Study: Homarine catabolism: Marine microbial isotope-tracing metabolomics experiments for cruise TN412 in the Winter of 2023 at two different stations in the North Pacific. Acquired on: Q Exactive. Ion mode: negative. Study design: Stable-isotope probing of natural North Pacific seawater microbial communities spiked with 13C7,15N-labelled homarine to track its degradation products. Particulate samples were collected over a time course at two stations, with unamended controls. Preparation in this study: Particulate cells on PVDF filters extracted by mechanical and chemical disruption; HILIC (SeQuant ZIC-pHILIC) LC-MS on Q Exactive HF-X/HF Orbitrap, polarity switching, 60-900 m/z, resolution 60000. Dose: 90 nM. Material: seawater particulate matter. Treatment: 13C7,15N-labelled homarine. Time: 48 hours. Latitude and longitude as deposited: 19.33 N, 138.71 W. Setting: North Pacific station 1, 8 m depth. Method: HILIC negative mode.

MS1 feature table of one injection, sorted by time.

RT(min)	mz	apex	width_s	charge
19.96	198.954	3.8e4	5	-
19.96	160.964	2.9e4	11	-
19.96	226.931	2.5e4	14	-
19.98	228.932	9.6e4	73	-
19.98	337.906	4.1e4	8	-
19.98	196.935	2.8e4	32	-
19.98	190.943	2.7e4	8	-
19.99	314.886	2.3e4	11	-
20.01	100.985	1.6e5	259	-
20.01	152.917	4.5e4	52	-
20.01	234.944	2.7e4	13	-
20.03	92.049	1.4e5	228	-
20.03	112.998	4.6e4	15	-
20.03	256.236	4.2e4	19	-
20.03	283.629	4.2e4	61	-
20.03	227.057	3.1e4	7	-
20.03	115.920	3.1e4	27	-
20.04	61.115	1.7e5	26	-
20.04	199.170	5.0e4	48	-
20.04	137.035	4.6e4	12	-
20.04	212.876	3.8e4	34	-
20.04	211.278	3.5e4	32	-
20.06	93.020	3.5e4	7	-
20.08	145.051	1.2e5	7	-
20.08	92.024	1.1e5	8	-
20.08	136.051	1.1e5	5	-
20.08	131.035	1.1e5	3	-
20.08	121.051	9.4e4	8	-
20.08	118.040	9.3e4	7	-
20.08	148.051	9.2e4	7	-
20.08	95.024	9.1e4	8	-
20.08	120.056	8.9e4	12	-
20.08	105.045	8.6e4	8	-
20.08	130.040	8.5e4	7	-
20.08	163.062	7.9e4	6	-
20.08	133.051	7.8e4	6	-
20.08	61.027	6.9e4	20	-
20.08	107.024	6.4e4	17	-
20.08	175.062	6.4e4	11	-
20.08	90.009	6.0e4	26	-
20.08	121.040	5.8e4	7	-
20.08	93.008	5.7e4	14	-
20.08	150.067	5.7e4	9	-
20.08	157.051	5.4e4	6	-
20.08	103.998	4.9e4	13	-
20.08	71.013	4.8e4	12	-
20.08	97.040	4.4e4	13	-
20.08	94.029	4.4e4	11	-
20.08	124.051	4.2e4	12	-
20.08	111.055	3.3e4	10	-
20.09	68.013	1.6e5	5	-
20.09	82.029	9.3e4	8	-
20.09	111.019	5.6e4	4	-
20.09	95.979	5.3e4	69	-
20.09	212.132	4.1e4	61	-
20.09	96.008	2.7e4	19	-
20.11	146.024	4.3e4	55	-
20.11	204.913	3.8e4	19	-
20.12	99.019	2.8e4	15	-
20.14	82.960	3.7e4	31	-
20.14	78.958	2.8e4	9	-
20.15	74.993	7.5e4	49	-
20.15	192.910	3.6e4	42	-
20.17	87.019	3.9e4	7	-
20.20	210.059	1.2e5	21	-
20.20	256.236	3.0e4	6	-
20.22	141.001	1.0e5	44	-
20.28	109.040	2.1e5	7	-
20.28	107.035	2.0e5	6	-
20.28	145.051	6.1e4	4	-
20.28	71.013	5.0e4	21	-
20.28	163.062	4.5e4	4	-
20.30	61.027	7.5e4	24	-
20.30	103.998	4.0e4	36	-
20.30	120.056	4.0e4	4	-
20.30	224.906	3.4e4	9	-
20.30	118.040	3.3e4	11	-
20.34	151.039	4.9e4	305	-
20.39	214.080	1.8e5	127	-
20.39	328.879	4.0e4	8	-
20.39	294.904	3.9e4	18	-
20.41	61.002	1.5e5	12	-
20.41	169.098	4.0e4	111	-
20.44	211.278	2.9e4	8	-
20.45	61.027	6.8e4	12	-
20.45	190.942	3.8e4	6	-
20.47	199.170	5.4e4	25	-
20.47	266.929	4.9e4	20	-
20.47	139.937	4.5e4	23	-
20.47	140.965	3.8e4	33	-
20.47	226.930	3.3e4	12	-
20.52	80.916	4.5e4	32	-
20.53	83.024	2.3e5	8	-
20.53	107.035	1.6e5	7	-
20.53	92.024	1.3e5	4	-
20.53	136.051	8.0e4	9	-
20.53	82.029	6.5e4	7	-
20.53	148.051	6.0e4	9	-
20.53	122.035	5.9e4	7	-
20.53	145.051	5.9e4	10	-
20.53	121.051	4.9e4	9	-
20.53	110.035	4.5e4	9	-
20.53	111.019	3.6e4	9	-
20.53	93.008	3.5e4	10	-
20.56	164.983	2.7e4	15	-
20.60	61.002	2.4e5	8	-
20.60	220.936	3.7e4	7	-
20.60	136.948	2.2e4	9	-
20.60	178.902	2.2e4	13	-
20.61	328.879	3.2e4	7	-
20.63	204.913	3.1e4	5	-
20.64	256.236	3.1e4	5	-
20.66	96.969	1.0e5	7	-
20.66	124.034	2.6e4	18	-
20.67	110.035	3.9e4	10	-
20.67	224.930	3.5e4	40	-
20.69	214.080	1.4e5	57	-
20.69	118.040	5.0e4	20	-
20.69	90.009	3.5e4	17	-
20.71	78.958	3.7e4	13	-
20.71	125.035	2.7e4	7	-
20.72	82.029	7.8e4	9	-
20.72	190.942	3.8e4	16	-
20.72	123.055	3.1e4	15	-
20.72	135.035	2.0e4	8	-
20.74	98.955	2.3e4	14	-
20.75	256.236	4.0e4	19	-
20.75	124.051	3.4e4	9	-
20.77	80.916	3.8e4	37	-
20.77	234.944	3.1e4	10	-
20.77	87.019	2.9e4	16	-
20.78	61.017	1.4e5	11	-
20.78	111.019	2.3e4	10	-
20.78	157.051	2.1e4	8	-
20.80	294.904	3.8e4	27	-
20.80	150.066	3.6e4	10	-
20.80	152.917	2.8e4	10	-
20.82	228.069	2.7e4	10	-
20.83	93.008	3.8e4	14	-
20.83	164.983	3.5e4	6	-
20.83	160.964	3.3e4	11	-
20.83	111.055	2.8e4	12	-
20.83	107.043	2.4e4	7	-
20.85	198.966	2.4e4	7	-
20.86	194.964	4.5e4	19	-
20.86	61.009	3.4e4	8	-
20.86	124.080	2.3e4	18	-
20.88	139.937	4.4e4	78	-
20.90	61.027	6.2e4	8	-
20.90	172.007	2.4e4	11	-
20.91	117.018	4.0e4	96	-
20.91	93.000	2.1e4	9	-
20.94	61.004	6.6e4	5	-
20.94	266.929	4.4e4	50	-
20.96	99.019	3.5e4	15	-
20.97	98.966	4.1e4	18	-
21.01	91.029	1.8e5	5	-
21.01	132.056	1.7e5	4	-
21.01	134.035	1.1e5	6	-
21.01	92.024	1.1e5	8	-
21.01	86.024	9.8e4	5	-
21.01	148.051	8.9e4	7	-
21.01	150.067	7.4e4	7	-
21.01	120.056	7.1e4	18	-
21.01	122.035	6.6e4	7	-
21.01	107.024	6.5e4	9	-
21.01	198.954	6.1e4	145	-
21.01	82.040	6.0e4	6	-
21.01	130.040	4.8e4	16	-
21.01	137.035	4.6e4	14	-
21.01	157.051	4.5e4	6	-
21.01	114.019	3.9e4	23	-
21.01	124.051	3.9e4	14	-
21.01	164.983	3.6e4	16	-
21.02	68.013	1.8e5	5	-
21.02	82.029	1.3e5	4	-
21.02	136.051	1.1e5	4	-
21.02	163.062	1.0e5	9	-
21.02	145.051	9.3e4	7	-
21.02	81.045	7.0e4	12	-
21.02	131.035	5.7e4	6	-
21.02	105.045	5.7e4	17	-
21.02	121.051	5.5e4	13	-
21.02	283.629	3.9e4	21	-
21.02	171.067	3.6e4	8	-
21.04	61.027	7.8e4	17	-
21.04	143.070	4.0e4	11	-
21.04	199.170	3.6e4	14	-
21.10	61.005	4.9e4	12	-
21.10	87.019	2.9e4	19	-
21.12	328.879	4.1e4	18	-
21.12	115.920	2.6e4	35	-
21.13	107.035	1.5e5	4	-
21.13	141.001	9.4e4	61	-
21.13	212.018	4.5e4	176	-
21.13	93.008	3.6e4	11	-
21.15	234.944	3.8e4	13	-
21.15	124.079	2.7e4	27	-
21.16	204.913	3.1e4	11	-
21.18	160.964	3.8e4	9	-
